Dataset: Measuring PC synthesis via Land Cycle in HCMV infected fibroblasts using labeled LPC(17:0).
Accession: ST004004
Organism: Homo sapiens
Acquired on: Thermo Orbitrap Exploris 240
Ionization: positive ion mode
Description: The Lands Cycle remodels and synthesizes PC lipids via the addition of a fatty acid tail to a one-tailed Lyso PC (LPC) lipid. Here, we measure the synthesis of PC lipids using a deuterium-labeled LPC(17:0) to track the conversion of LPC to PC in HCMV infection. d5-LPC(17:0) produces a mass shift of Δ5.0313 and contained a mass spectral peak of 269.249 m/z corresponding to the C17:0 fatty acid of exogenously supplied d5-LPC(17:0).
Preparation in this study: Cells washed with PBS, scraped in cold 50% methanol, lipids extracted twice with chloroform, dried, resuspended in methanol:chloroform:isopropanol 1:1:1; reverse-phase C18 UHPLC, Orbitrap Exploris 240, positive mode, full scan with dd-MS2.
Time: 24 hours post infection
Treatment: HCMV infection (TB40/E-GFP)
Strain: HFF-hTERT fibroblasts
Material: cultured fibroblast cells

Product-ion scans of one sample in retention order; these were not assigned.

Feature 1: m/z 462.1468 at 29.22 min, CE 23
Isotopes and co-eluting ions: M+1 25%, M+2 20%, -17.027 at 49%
m/z (Th)  rel. int. [%]
139.8493  29
140.9748  32
174.1640  33
202.0779  100
247.0242  29

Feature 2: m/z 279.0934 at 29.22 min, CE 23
m/z (Th)  rel. int. [%]
51.9148  20
54.0177  19
101.8954  21
202.0777  100
203.0841  20
272.8367  23
279.0938  88

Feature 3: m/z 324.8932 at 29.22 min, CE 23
m/z (Th)  rel. int. [%]
202.0780  100
230.9621  22
232.9048  24
270.9133  25

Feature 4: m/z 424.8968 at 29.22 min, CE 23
m/z (Th)  rel. int. [%]
50.0114  23
54.0241  21
202.0776  100
203.0814  25
353.9781  25

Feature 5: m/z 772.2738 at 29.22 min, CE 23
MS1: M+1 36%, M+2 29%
m/z (Th)  rel. int. [%]
89.7741  26
95.2443  26
97.7229  22
173.4552  24
202.0780  100
274.5959  24
316.6671  28
482.4688  30

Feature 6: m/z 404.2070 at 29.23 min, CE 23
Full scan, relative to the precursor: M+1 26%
m/z (Th)  rel. int. [%]
74.9226  20
112.8463  23
144.1422  29
202.0779  100
203.0837  25
204.9877  25
315.7895  25

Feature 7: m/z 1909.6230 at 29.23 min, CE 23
m/z (Th)  rel. int. [%]
182.1249  20
202.0777  100
273.2183  27
578.0568  25
738.4215  24
954.5227  21
1493.3555  29
1508.9066  24

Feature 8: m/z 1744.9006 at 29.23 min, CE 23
m/z (Th)  rel. int. [%]
463.2404  74
560.6933  95
600.9899  71
629.7572  74
664.7157  72
1194.7152  100
1497.7653  84

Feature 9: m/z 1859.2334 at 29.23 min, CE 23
m/z (Th)  rel. int. [%]
151.3687  27
152.5381  28
194.5399  29
202.0779  100
267.4164  25
321.8682  30
398.7444  25
409.4112  26
438.9722  29
1293.8958  30

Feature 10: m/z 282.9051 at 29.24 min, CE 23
m/z (Th)  rel. int. [%]
50.0623  16
77.8712  17
202.0774  100

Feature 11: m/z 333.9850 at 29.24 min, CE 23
m/z (Th)  rel. int. [%]
98.0113  20
117.8761  21
182.8670  20
185.9821  22
202.0782  100
204.0270  22
256.8278  20
269.0820  26

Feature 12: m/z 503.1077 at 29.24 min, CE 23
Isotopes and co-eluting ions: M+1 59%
m/z (Th)  rel. int. [%]
167.0557  31
193.9694  25
202.0780  100
281.0512  33
299.0623  89
415.0362  70
474.8839  20

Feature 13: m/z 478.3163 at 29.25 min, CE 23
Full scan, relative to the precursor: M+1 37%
m/z (Th)  rel. int. [%]
113.0539  33
120.8835  30
154.1970  30
202.0777  100
265.2848  32
359.8196  29

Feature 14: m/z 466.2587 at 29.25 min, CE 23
m/z (Th)  rel. int. [%]
51.9716  18
75.0408  17
85.9377  17
202.0773  100
439.8526  18

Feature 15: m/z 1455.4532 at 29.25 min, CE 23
m/z (Th)  rel. int. [%]
202.0780  100
238.9579  26
259.2968  25
270.1914  22
303.3461  28
314.2792  22
842.7457  25
1008.4991  24

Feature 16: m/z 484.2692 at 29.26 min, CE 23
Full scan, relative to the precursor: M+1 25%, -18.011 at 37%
m/z (Th)  rel. int. [%]
64.9436  25
85.0690  25
91.0279  24
122.9795  28
169.0983  30
202.0778  100
203.0847  40
286.7401  24

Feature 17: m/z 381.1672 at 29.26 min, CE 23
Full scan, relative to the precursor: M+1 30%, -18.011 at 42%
m/z (Th)  rel. int. [%]
101.0554  8
117.8830  8
173.8649  8
177.0628  7
202.0779  26
312.8602  8
381.1669  100

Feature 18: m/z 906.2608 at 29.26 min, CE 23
m/z (Th)  rel. int. [%]
113.8485  26
137.1738  27
173.8840  28
202.0779  100
203.0810  30
298.1471  28
328.3912  29
355.0701  50
429.0868  39
465.4156  29
558.7945  29
600.8493  28
816.6304  31
819.2537  26
853.0214  26

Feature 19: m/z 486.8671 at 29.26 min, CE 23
m/z (Th)  rel. int. [%]
108.9813  19
166.8763  21
202.0782  100
281.1823  22
410.2779  24

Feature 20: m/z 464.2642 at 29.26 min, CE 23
m/z (Th)  rel. int. [%]
91.9064  16
131.0886  15
162.1041  18
202.0776  100
241.1253  15
241.2150  16
255.1190  19
339.9333  21
369.4366  17

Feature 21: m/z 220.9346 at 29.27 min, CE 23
m/z (Th)  rel. int. [%]
71.0286  19
90.9766  100
165.0548  31
178.8872  17
202.0778  85

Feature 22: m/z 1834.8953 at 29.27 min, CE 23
m/z (Th)  rel. int. [%]
156.7538  31
182.9292  26
202.0779  100
420.0586  24
438.1444  23
473.0070  26
498.4045  27
618.9133  25
1383.0157  34
1797.9777  27

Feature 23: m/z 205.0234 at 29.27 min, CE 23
m/z (Th)  rel. int. [%]
68.8797  13
88.9780  22
202.0775  58
205.0230  100

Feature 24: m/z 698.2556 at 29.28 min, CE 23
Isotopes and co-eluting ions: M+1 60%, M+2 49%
m/z (Th)  rel. int. [%]
151.0204  24
202.0780  100
216.9037  28
221.0842  49
225.0428  41
239.0954  28
246.2077  24
295.1033  35
369.1219  73
390.8560  27
423.3505  23
525.8052  26
593.4623  25

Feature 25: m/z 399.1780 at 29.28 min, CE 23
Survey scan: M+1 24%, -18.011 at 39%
m/z (Th)  rel. int. [%]
148.9461  2
171.0012  3
202.0778  12
203.0806  3
303.1789  2
377.1465  3
399.1777  100

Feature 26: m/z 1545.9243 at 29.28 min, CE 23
m/z (Th)  rel. int. [%]
202.0781  100
385.3978  28
443.1534  24
493.1283  27
542.7579  24
820.6334  24
1072.2029  25

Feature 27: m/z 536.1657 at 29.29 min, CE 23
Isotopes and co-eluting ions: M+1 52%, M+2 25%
m/z (Th)  rel. int. [%]
75.9759  20
202.0778  100
281.0516  20
299.0615  83
318.7994  26
409.3237  21
503.1069  34

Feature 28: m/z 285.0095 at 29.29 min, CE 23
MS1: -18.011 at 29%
m/z (Th)  rel. int. [%]
57.9006  24
73.9839  19
121.1464  20
202.0776  100

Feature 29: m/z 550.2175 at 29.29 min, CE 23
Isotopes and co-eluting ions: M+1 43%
m/z (Th)  rel. int. [%]
106.9897  27
202.0778  100
204.0864  29
241.7230  29
333.3105  26

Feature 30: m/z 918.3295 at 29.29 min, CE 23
m/z (Th)  rel. int. [%]
97.8594  22
161.9097  24
170.8162  26
175.9169  28
202.0782  100
273.9335  28
334.0626  26
347.9708  21
419.8275  22
563.5044  23
626.3193  29

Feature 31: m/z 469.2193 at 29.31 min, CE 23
m/z (Th)  rel. int. [%]
76.9374  18
177.0876  21
202.0779  100
357.0396  22
469.2198  69

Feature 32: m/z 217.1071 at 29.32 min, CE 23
m/z (Th)  rel. int. [%]
75.9449  17
115.1084  19
155.0703  33
168.0497  16
202.0774  83
217.1067  100

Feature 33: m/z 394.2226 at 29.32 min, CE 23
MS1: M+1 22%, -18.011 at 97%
m/z (Th)  rel. int. [%]
52.9873  18
52.9891  24
135.9518  26
194.0579  22
202.0774  100
263.9664  21
323.3885  23

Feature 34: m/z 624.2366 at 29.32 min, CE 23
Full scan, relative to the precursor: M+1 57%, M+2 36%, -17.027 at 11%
m/z (Th)  rel. int. [%]
117.9605  24
192.2463  25
202.0779  100
369.1236  30
474.1679  27
481.6767  23
535.4247  25

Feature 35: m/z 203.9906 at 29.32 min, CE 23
m/z (Th)  rel. int. [%]
71.9201  15
98.1098  15
127.8563  16
136.9357  16
162.9238  15
202.0780  51
203.9909  100

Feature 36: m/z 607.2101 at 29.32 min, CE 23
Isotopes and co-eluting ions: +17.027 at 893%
m/z (Th)  rel. int. [%]
139.0428  20
202.0770  100
271.2776  21
275.0199  20
294.2380  20
555.1880  21

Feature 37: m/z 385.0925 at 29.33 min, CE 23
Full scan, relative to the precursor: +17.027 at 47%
m/z (Th)  rel. int. [%]
85.0690  13
149.8987  16
150.0040  14
150.0758  15
165.1005  13
202.0779  62
216.2431  14
236.1560  19
385.0914  100

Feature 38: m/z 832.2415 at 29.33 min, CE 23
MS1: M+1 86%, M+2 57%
m/z (Th)  rel. int. [%]
178.2229  7
202.0773  35
221.0841  11
239.0948  17
281.0500  11
295.1014  8
299.0620  28
355.0699  100
381.7097  7
414.7869  7
429.0862  8
599.3116  6
639.3622  7
670.3899  7
762.3520  8

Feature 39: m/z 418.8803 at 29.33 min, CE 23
m/z (Th)  rel. int. [%]
56.9664  26
94.9335  24
106.0408  24
128.9885  30
202.0778  100
203.0851  35
225.9092  26
290.8387  24
350.8937  47
398.1420  22

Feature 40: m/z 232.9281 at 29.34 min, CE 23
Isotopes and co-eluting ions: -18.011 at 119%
m/z (Th)  rel. int. [%]
51.9300  22
55.0799  20
121.8934  19
202.0775  100

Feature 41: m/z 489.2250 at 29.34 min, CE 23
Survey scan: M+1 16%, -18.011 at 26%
m/z (Th)  rel. int. [%]
113.0630  7
114.1034  7
202.0775  39
236.0002  7
422.8445  7
489.2257  100

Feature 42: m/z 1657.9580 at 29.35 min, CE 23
m/z (Th)  rel. int. [%]
166.9147  20
174.9375  18
196.1419  25
202.0775  100
217.2490  20
310.2859  22
817.6469  22

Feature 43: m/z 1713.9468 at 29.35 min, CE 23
m/z (Th)  rel. int. [%]
173.6186  31
185.2952  36
202.0777  100
230.3886  29
232.7811  34
331.2534  32
501.6723  33
828.3785  32
887.7490  41
988.7179  47
1033.1997  38
1125.5468  35
1408.6462  37

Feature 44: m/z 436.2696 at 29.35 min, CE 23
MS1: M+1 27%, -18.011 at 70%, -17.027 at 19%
m/z (Th)  rel. int. [%]
88.9784  30
109.8530  26
132.8983  24
153.9055  26
202.0779  100
240.9405  26

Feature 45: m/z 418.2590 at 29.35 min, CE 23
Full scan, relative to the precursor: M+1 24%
m/z (Th)  rel. int. [%]
82.0955  26
100.0265  25
202.0778  100
206.0228  26

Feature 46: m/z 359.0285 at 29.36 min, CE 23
m/z (Th)  rel. int. [%]
202.0778  100
203.0809  37
212.8095  29
264.8914  32

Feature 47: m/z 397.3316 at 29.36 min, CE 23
m/z (Th)  rel. int. [%]
88.9776  23
90.0525  17
121.0839  16
202.0775  100
224.8912  19
269.2952  19
397.3309  39

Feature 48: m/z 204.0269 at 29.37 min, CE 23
m/z (Th)  rel. int. [%]
46.0650  14
78.0731  15
185.2042  16
201.9441  16
202.0779  83
204.0270  100

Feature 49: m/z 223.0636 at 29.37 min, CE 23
m/z (Th)  rel. int. [%]
63.9707  15
94.0319  14
103.9789  13
134.0893  15
134.8972  15
179.7931  14
202.0777  67
204.0661  12
223.0637  100

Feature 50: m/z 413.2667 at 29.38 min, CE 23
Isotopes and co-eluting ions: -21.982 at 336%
m/z (Th)  rel. int. [%]
57.9028  17
64.0093  17
87.0544  18
88.9781  20
202.0781  70
259.9575  17
262.0780  18
264.2650  17
300.8070  18
310.8509  19
362.7871  19
368.3385  17
413.2664  100

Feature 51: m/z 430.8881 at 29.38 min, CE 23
m/z (Th)  rel. int. [%]
84.1158  23
122.0824  25
198.1900  23
202.0777  100
328.9273  24
361.0284  74
